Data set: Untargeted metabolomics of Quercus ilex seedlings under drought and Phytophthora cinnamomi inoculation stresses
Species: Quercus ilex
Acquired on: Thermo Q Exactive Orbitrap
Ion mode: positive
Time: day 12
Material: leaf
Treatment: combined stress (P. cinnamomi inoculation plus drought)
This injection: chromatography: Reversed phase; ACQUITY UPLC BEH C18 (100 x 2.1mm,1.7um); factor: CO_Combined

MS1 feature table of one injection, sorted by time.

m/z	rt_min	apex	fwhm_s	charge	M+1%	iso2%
627.2401	5.78	1.2e7	4	1	35	8
209.1143	5.78	4.9e6	3	1	11	-
137.0594	5.78	3.9e6	3	1	10	-
355.1720	5.78	3.6e6	5	-	-	-
419.1693	5.78	2.2e6	3	-	-	-
621.2718	5.78	1.5e6	3	1	26	-
303.1222	5.78	1.1e6	3	-	-	-
401.1586	5.79	1.6e6	3	1	26	-
577.2245	5.79	1.3e6	3	1	27	-
249.1457	5.80	9.8e6	3	1	14	-
169.1220	5.80	6.4e6	3	1	11	-
191.1037	5.80	1.5e6	4	-	-	-
429.1723	5.81	4.1e6	3	1	19	-
109.0646	5.81	2.2e6	3	-	-	-
555.2037	5.81	1.5e6	3	1	29	-
489.2301	5.82	2.9e6	4	1	26	-
503.2088	5.82	2.7e6	5	1	24	-
137.1322	5.82	2.6e6	4	1	12	-
134.9962	5.83	6.1e6	8	-	-	-
401.2866	5.83	3.2e6	3	1	21	-
449.1772	5.83	2.4e6	3	1	26	-
427.1567	5.83	1.5e6	3	1	22	38
468.2430	5.84	4.8e6	3	1	25	-
437.1223	5.84	1.2e6	3	1	25	-
579.2190	5.84	5.8e6	3	1	36	9
415.1954	5.84	4.8e6	4	1	25	-
433.2060	5.84	4.8e6	4	1	24	-
245.0854	5.84	2.8e6	3	2	21	-
397.1849	5.84	2.3e6	3	1	26	-
435.1640	5.84	1.6e6	3	1	20	-
145.0856	5.84	1.4e6	4	-	-	-
547.2350	5.84	1.4e6	4	1	26	-
273.1667	5.84	1.2e6	9	-	-	-
321.1304	5.84	1.2e6	3	-	-	-
375.1431	5.84	1.1e6	3	1	23	-
447.1464	5.85	4.6e6	3	1	22	-
443.1668	5.85	3.9e6	2	1	27	-
267.1222	5.85	3.1e6	3	1	15	-
409.1825	5.85	2.4e6	4	-	-	-
442.1910	5.85	1.6e6	3	1	18	-
263.1249	5.85	1.4e6	2	-	-	-
241.1429	5.85	1.2e6	3	-	-	-
413.1776	5.85	1.7e6	3	1	23	-
434.2741	5.85	1.1e6	2	-	-	-
227.1637	5.86	1.0e7	3	1	16	-
191.1426	5.86	8.5e6	3	1	12	-
185.1144	5.86	7.6e6	3	1	8	-
406.2427	5.86	3.9e6	3	1	19	-
163.1325	5.86	3.4e6	3	-	-	-
371.2057	5.86	2.4e6	3	1	22	-
173.1321	5.86	2.3e6	3	1	15	-
525.2298	5.86	2.0e6	3	1	25	-
238.1408	5.86	1.6e6	2	-	-	-
492.2065	5.86	1.4e6	3	1	25	-
147.1165	5.86	1.2e6	3	-	-	-
133.1009	5.86	5.0e6	3	1	11	-
471.1828	5.86	3.1e6	3	1	22	-
471.0887	5.86	1.4e6	3	1	26	-
216.1590	5.87	5.3e6	3	1	12	-
449.1069	5.87	2.4e6	3	1	25	-
233.0779	5.87	1.2e6	3	-	-	-
114.0911	5.87	2.3e6	4	-	-	-
611.4843	5.88	5.8e6	3	1	33	6
591.2611	5.88	5.0e6	4	1	27	-
294.7081	5.88	2.8e6	2	2	32	-
542.2588	5.88	2.2e6	3	1	29	-
325.1276	5.88	1.9e6	3	1	17	-
293.1378	5.88	1.7e6	3	1	23	-
307.1170	5.88	1.5e6	3	-	-	-
310.1723	5.88	1.2e6	3	-	-	-
302.6904	5.89	6.3e6	3	2	35	-
653.1099	5.89	3.9e6	3	1	30	8
586.3055	5.89	1.2e6	3	-	-	-
169.1219	5.89	8.9e6	3	1	10	-
151.1114	5.89	7.4e6	3	1	11	-
583.4531	5.89	4.1e6	3	1	36	6
153.1270	5.89	3.6e6	3	1	13	-
109.1009	5.89	3.1e6	4	-	-	-
435.2217	5.89	3.1e6	4	1	22	-
569.2794	5.89	3.0e6	3	1	29	-
204.1591	5.89	1.7e6	3	-	-	-
350.2166	5.90	2.2e6	4	1	16	-
211.0961	5.90	1.8e6	5	-	-	-
232.1902	5.90	1.4e6	3	-	-	-
413.1564	5.91	1.3e6	3	1	20	-
561.2507	5.91	2.6e6	3	1	25	-
396.3088	5.91	1.5e6	3	2	56	-
134.9962	5.92	5.9e6	2	-	-	-
523.2164	5.92	3.7e6	3	1	33	-
193.1584	5.92	1.4e6	6	-	-	-
129.0543	5.92	2.2e6	7	-	-	-
545.1982	5.92	2.0e6	3	1	25	-
275.0908	5.92	1.9e6	3	1	19	-
627.2400	5.93	6.3e6	3	1	34	7
355.1720	5.93	3.8e6	5	1	16	-
207.1015	5.93	2.4e6	3	1	13	-
472.8468	5.93	2.2e6	3	2	60	-
429.1511	5.93	2.1e6	3	1	26	-
361.1638	5.93	2.1e6	3	1	21	-
461.8558	5.93	2.1e6	3	2	61	-
389.1587	5.93	1.5e6	11	1	19	-
485.1985	5.93	1.4e6	7	1	23	-
523.1777	5.93	1.3e6	3	-	-	-
149.0958	5.93	3.5e6	4	1	11	6
321.1303	5.94	6.6e6	3	1	18	-
401.2865	5.94	3.4e6	3	1	21	-
299.1484	5.94	2.7e6	3	1	17	-
129.0542	5.94	2.0e6	1	-	-	-
165.0754	5.94	1.9e6	4	-	-	-
135.0801	5.94	1.7e6	4	-	-	-
379.3046	5.94	1.4e6	3	1	23	-
547.2139	5.94	1.1e7	3	1	28	5
134.9962	5.94	6.1e6	3	-	-	-
413.1775	5.94	1.7e6	3	1	19	66
417.2111	5.94	1.3e6	8	1	24	-
399.1406	5.94	1.2e6	3	-	-	-
451.1565	5.95	2.5e6	4	1	24	-
407.1693	5.95	1.8e6	5	1	22	-
419.3114	5.95	1.3e6	3	2	42	-
427.1566	5.95	1.2e6	6	-	-	-
193.0856	5.95	4.4e6	3	1	12	-
447.1828	5.96	8.0e6	3	1	19	-
135.1165	5.96	5.0e6	4	-	-	-
593.2192	5.96	3.8e6	3	1	30	-
588.2639	5.96	1.2e6	3	1	27	44
595.2133	5.97	5.4e6	3	1	34	8
347.1482	5.97	3.4e6	3	1	21	-
345.1325	5.97	3.3e6	3	1	19	-
399.2709	5.97	3.0e6	3	1	23	-
375.1431	5.97	3.0e6	3	1	23	-
327.1584	5.97	2.3e6	3	1	22	-
129.0543	5.97	2.0e6	5	-	-	-
247.1299	5.97	1.7e6	7	-	-	-
371.2057	5.97	5.2e6	3	1	22	-
459.1617	5.97	1.3e6	3	1	26	-
393.1876	5.98	7.9e6	3	1	21	-
191.1426	5.98	6.5e6	3	1	12	-
133.1009	5.98	4.3e6	3	1	10	-
237.0752	5.98	3.0e6	3	1	14	-
209.1532	5.98	8.5e6	4	1	13	-
345.1690	5.98	3.5e6	3	1	23	-
137.0958	5.98	2.7e6	4	-	-	-
337.2091	5.98	1.7e6	3	-	-	-
315.2273	5.98	1.5e6	3	1	16	-
403.1567	5.99	4.1e6	3	1	19	-
452.2481	5.99	1.9e6	7	1	23	-
435.2218	5.99	1.9e6	4	1	20	-
385.1625	5.99	1.6e6	4	1	31	-
591.1738	5.99	1.6e6	3	1	32	-
177.0906	5.99	1.2e6	3	-	-	-
477.2110	5.99	1.1e7	3	1	27	5
227.1637	5.99	1.0e7	3	1	14	-
249.1456	5.99	7.6e6	3	1	13	-
481.1671	5.99	7.5e6	3	1	24	-
227.1274	5.99	6.6e6	3	1	15	-
249.1092	5.99	2.5e6	3	1	14	-
343.1533	5.99	2.5e6	3	1	23	-
441.1900	5.99	2.3e6	3	1	28	-
221.1168	5.99	2.3e6	3	1	16	-
193.0492	5.99	2.3e6	3	-	-	-
181.0856	5.99	2.0e6	4	-	-	-
476.2117	5.99	1.5e6	3	-	-	-
471.0888	6.00	5.7e6	3	1	24	-
473.1620	6.00	1.6e6	2	1	18	-
168.1015	6.00	1.4e6	3	-	-	-
171.1488	6.00	8.4e6	3	1	9	-
287.0544	6.00	4.0e6	3	1	16	-
205.0831	6.00	3.0e6	3	1	11	-
511.1776	6.00	2.2e6	3	1	28	-
165.0907	6.00	2.0e6	4	-	-	-
193.1308	6.00	1.5e6	3	-	-	-
615.1332	6.01	1.2e6	3	1	35	-
523.2163	6.02	3.5e6	3	1	26	-
505.2057	6.02	1.9e6	3	1	35	-
199.0962	6.02	1.3e6	3	-	-	-
558.2534	6.02	8.0e6	3	1	28	5
131.0489	6.02	8.0e6	3	1	10	-
377.1587	6.02	6.9e6	3	1	22	-
325.1275	6.02	6.7e6	3	1	16	-
517.2246	6.02	5.8e6	3	1	26	-
211.0961	6.02	2.9e6	4	1	14	-
487.1953	6.02	2.3e6	3	1	28	-
103.0540	6.02	1.4e6	3	-	-	-
495.2425	6.02	1.2e6	4	1	27	-
290.0905	6.02	1.2e6	3	-	-	-
307.1170	6.02	1.2e6	3	-	-	-
359.1481	6.03	1.7e6	4	-	-	-
525.2300	6.03	1.3e6	4	1	27	-
340.2588	6.04	4.3e6	3	2	38	-
527.1360	6.04	1.4e6	3	1	21	-
211.1688	6.05	6.8e6	3	1	14	-
810.6048	6.05	2.9e6	3	1	48	13
543.2401	6.05	1.4e6	3	1	25	-
539.2687	6.06	4.1e6	3	1	28	-
556.2954	6.06	2.5e6	3	1	29	-
289.1117	6.06	1.4e6	3	2	30	-
709.2665	6.06	1.3e6	3	1	37	-
341.1377	6.06	1.7e6	4	1	27	-
501.0993	6.07	1.1e7	4	-	-	-
427.1930	6.07	2.7e6	4	1	22	-
361.1639	6.07	1.1e7	3	1	23	-
317.0648	6.07	5.1e6	3	1	18	-
413.1562	6.07	4.4e6	3	1	23	-
611.2460	6.07	1.2e6	4	1	35	-
509.1279	6.08	2.9e6	3	1	26	-
129.0542	6.08	1.8e6	1	-	-	-
383.1457	6.08	9.2e6	3	1	20	-
579.2027	6.08	3.2e6	2	1	32	-
502.1026	6.08	2.7e6	4	1	21	-
207.0988	6.08	2.1e6	3	-	-	-
406.2216	6.08	1.4e6	3	1	29	-
531.1098	6.08	1.2e6	3	1	29	-
251.1613	6.09	8.9e6	3	1	13	-
193.1584	6.09	4.8e6	4	1	13	-
175.1477	6.09	4.4e6	3	1	14	-
473.1984	6.09	1.3e6	3	1	23	-
313.1316	6.09	1.2e6	3	-	-	-
419.0964	6.09	1.2e6	4	1	28	-
417.2815	6.09	2.0e6	6	1	26	-
487.1930	6.10	2.7e6	3	1	27	-
579.2200	6.10	6.0e6	3	1	32	-
225.1481	6.10	4.4e6	5	1	14	-
509.2158	6.10	1.8e6	5	1	31	-
539.2268	6.10	1.7e6	3	1	31	66
609.2303	6.10	1.6e6	3	1	33	-
134.9962	6.11	6.2e6	10	-	-	-
172.9778	6.11	1.8e6	15	-	-	-
137.1322	6.11	1.2e6	3	-	-	-
249.1116	6.11	1.2e6	3	-	-	-
401.2864	6.12	4.7e6	3	1	21	-
461.1982	6.12	1.2e6	3	-	-	-
581.2345	6.13	9.6e6	3	1	36	7
595.2348	6.13	3.6e6	4	1	30	-
170.1535	6.13	1.4e6	3	-	-	-
327.1583	6.13	1.4e6	4	1	25	-
379.3045	6.13	1.2e6	4	1	26	-
129.0542	6.13	1.9e6	5	-	-	-
265.1040	6.14	1.9e6	3	1	15	-
191.1036	6.14	1.5e6	6	-	-	-
575.2668	6.14	1.2e6	6	-	-	-
169.1218	6.15	7.9e6	3	1	10	-
529.3887	6.15	2.0e6	3	2	64	-
255.0897	6.15	1.8e6	5	-	-	-
469.1847	6.15	1.6e6	3	1	24	-
223.0725	6.15	2.9e6	3	-	-	-
270.0723	6.15	2.9e6	4	-	-	-
561.3233	6.15	2.2e6	3	1	26	-
459.2191	6.15	2.1e6	5	-	-	-
285.0416	6.15	1.8e6	3	-	-	-
539.3412	6.15	1.7e6	3	-	-	-
301.0952	6.15	1.6e6	3	-	-	-
316.0597	6.15	1.4e6	5	-	-	-
237.1480	6.15	1.3e6	3	-	-	-
321.0402	6.15	1.2e6	3	-	-	-
202.1433	6.16	9.7e6	3	1	13	-
95.0852	6.16	5.6e6	3	1	11	-
230.1745	6.16	4.4e6	4	1	15	-
109.0645	6.16	4.0e6	3	-	-	-
591.2826	6.16	3.3e6	2	1	33	-
119.0852	6.16	3.1e6	3	1	11	-
219.1010	6.16	2.9e6	4	1	18	-
302.0805	6.16	2.5e6	3	-	-	-
199.1324	6.16	2.4e6	3	-	-	-
79.0538	6.16	1.5e6	3	-	-	-
270.0542	6.16	1.5e6	3	-	-	-
505.1499	6.16	1.4e6	2	-	-	-
131.0853	6.16	1.2e6	3	-	-	-
103.0539	6.16	1.2e6	3	-	-	-
229.0805	6.16	9.9e6	3	1	10	-
407.1731	6.16	8.9e6	3	1	24	-
422.1374	6.16	7.0e6	3	1	31	-
81.0696	6.16	6.5e6	3	1	8	-
413.1902	6.16	3.3e6	3	1	18	-
208.0540	6.16	2.8e6	3	-	-	-
606.2468	6.16	2.1e6	2	1	34	-
91.0538	6.16	1.8e6	3	-	-	-
107.0488	6.16	1.8e6	3	-	-	-
453.1783	6.16	1.7e6	2	-	-	-
425.1457	6.16	1.5e6	2	-	-	-
333.2050	6.16	1.2e6	3	-	-	-
221.1530	6.17	3.1e6	3	1	20	-
93.0696	6.17	2.8e6	4	-	-	-
487.2138	6.17	2.3e6	8	1	29	-
253.0914	6.17	2.2e6	3	1	17	-
241.0363	6.17	2.2e6	3	-	-	-
475.1774	6.17	2.1e6	3	1	28	-
595.2132	6.17	1.9e6	3	1	28	-
483.2423	6.17	1.8e6	3	-	-	-
391.1955	6.17	1.7e6	3	1	25	-
505.2241	6.17	3.8e6	3	1	28	-
525.1566	6.17	3.8e6	3	1	29	-
777.3077	6.17	3.3e6	4	1	49	-
261.1455	6.17	2.3e6	3	1	16	-
593.2190	6.17	1.7e6	2	1	26	-
284.0699	6.17	1.4e6	3	-	-	-
535.1774	6.17	1.4e6	3	-	-	-
209.0803	6.18	6.2e6	4	-	-	-
657.2501	6.18	4.6e6	3	1	41	11
829.2870	6.18	1.5e6	3	1	37	-
421.1526	6.18	1.4e6	2	-	-	-
334.1852	6.19	2.5e6	3	1	24	-
299.1483	6.19	1.6e6	5	-	-	-
545.2554	6.19	1.4e6	4	-	-	-
415.2655	6.19	1.4e6	3	-	-	-
213.1116	6.20	8.8e6	3	1	12	-
195.1012	6.20	8.0e6	3	1	12	-
265.1404	6.20	7.8e6	3	1	14	-
227.1272	6.20	6.6e6	3	1	13	-
311.1481	6.20	5.9e6	3	-	-	-
199.0961	6.20	3.7e6	3	1	11	-
329.1586	6.20	3.6e6	4	1	16	-
560.2690	6.20	3.5e6	3	1	31	-
579.2032	6.20	2.3e6	3	1	25	-
153.0906	6.20	2.2e6	4	-	-	-
477.2107	6.20	1.8e6	3	1	31	-
507.2212	6.20	1.4e6	10	1	34	-
447.1826	6.20	1.3e6	3	-	-	-
135.0801	6.20	6.1e6	3	1	11	-
283.0482	6.20	2.9e6	3	1	13	-
260.1850	6.20	2.3e6	3	-	-	-
284.0335	6.20	1.9e6	5	-	-	-
291.0982	6.20	1.8e6	3	2	30	-
475.1931	6.20	1.6e6	3	1	28	-
485.1981	6.21	1.4e6	5	-	-	-
209.1142	6.21	2.9e6	3	-	-	-
220.1302	6.21	1.5e6	3	-	-	-
134.9961	6.22	5.5e6	4	-	-	-
211.0933	6.22	3.6e6	3	1	11	-
471.2188	6.22	2.8e6	5	1	24	-
217.1429	6.22	1.6e6	3	-	-	-
503.2086	6.22	1.2e6	3	-	-	-
225.1480	6.23	7.9e6	4	1	13	-
558.2533	6.23	1.7e6	3	1	33	-
523.2161	6.23	1.6e6	3	1	27	-
461.1980	6.23	1.3e6	4	1	20	-
165.0906	6.23	9.4e6	3	1	10	-
463.3243	6.23	6.2e6	3	1	26	-
441.3424	6.23	4.0e6	3	1	27	-
131.0488	6.23	3.8e6	4	1	10	-
325.1274	6.23	2.9e6	4	1	16	-
172.9777	6.23	1.8e6	9	-	-	-
247.1299	6.24	8.0e6	3	1	14	-
241.1428	6.24	7.1e6	3	1	14	-
263.1247	6.24	2.7e6	3	1	14	-
377.1585	6.24	2.6e6	3	1	23	-
189.1269	6.24	1.8e6	4	-	-	-
134.9961	6.24	5.8e6	1	-	-	-
505.2037	6.24	2.3e6	3	1	28	-
453.1719	6.24	2.2e6	4	1	26	-
431.1901	6.24	1.5e6	3	1	23	-
109.1009	6.25	1.1e7	3	1	9	-
207.1375	6.25	1.1e7	4	1	13	-
155.1062	6.25	3.6e6	3	1	10	-
249.1455	6.25	2.9e6	3	1	14	-
404.2269	6.25	2.2e6	3	1	23	-
227.1636	6.25	1.9e6	3	1	14	-
113.0594	6.25	1.8e6	3	-	-	-
517.2243	6.25	1.8e6	5	1	23	-
378.2477	6.25	1.6e6	3	-	-	-
413.1793	6.25	1.3e6	6	1	23	-
133.0343	6.25	7.8e6	73	1	3	-
165.1270	6.25	5.7e6	3	1	14	-
350.2165	6.25	3.1e6	4	1	17	-
137.0958	6.25	3.0e6	3	1	9	-
125.9859	6.25	3.0e6	7	-	-	-
325.1614	6.25	2.9e6	3	1	17	-
129.0542	6.25	1.9e6	3	-	-	-
471.0886	6.25	1.2e6	3	1	25	-
399.2707	6.26	6.5e6	2	1	22	-
378.2355	6.26	5.5e6	2	1	18	-
356.2534	6.26	3.6e6	3	1	19	-
473.3386	6.26	7.8e6	1	2	53	-
475.2138	6.26	3.3e6	2	1	24	-
449.1067	6.26	2.3e6	3	1	28	-
769.2660	6.26	1.6e6	3	1	39	-
223.1324	6.26	1.5e6	3	-	-	-
333.1901	6.27	2.0e6	3	1	16	-
205.1219	6.27	1.2e6	3	-	-	-
462.3477	6.27	1.1e7	3	2	53	-
269.0690	6.27	5.4e6	4	-	-	-
407.7914	6.27	1.7e6	2	2	52	-
453.2318	6.27	1.7e6	3	1	18	-
216.1954	6.27	1.6e6	4	-	-	-
323.2575	6.27	1.4e6	3	-	-	-
396.8006	6.28	7.5e6	3	2	46	-
308.5677	6.28	1.3e6	2	3	31	-
302.0804	6.28	1.3e6	3	-	-	-
199.1324	6.28	1.2e6	3	-	-	-
139.1114	6.28	7.6e6	3	1	11	-
194.1229	6.28	6.8e6	5	-	-	-
75.4988	6.28	4.0e6	1	-	-	-
125.0594	6.28	2.4e6	3	-	-	-
366.7141	6.29	6.7e6	3	-	-	-
109.0645	6.29	2.3e6	4	-	-	-
75.5002	6.29	7.4e6	2	-	-	-
367.2171	6.29	6.6e6	3	2	35	-
75.4991	6.29	6.0e6	3	-	-	-
77.9426	6.29	5.8e6	4	-	-	-
368.2184	6.29	4.7e6	3	2	48	-
698.4839	6.29	3.4e6	3	2	83	-
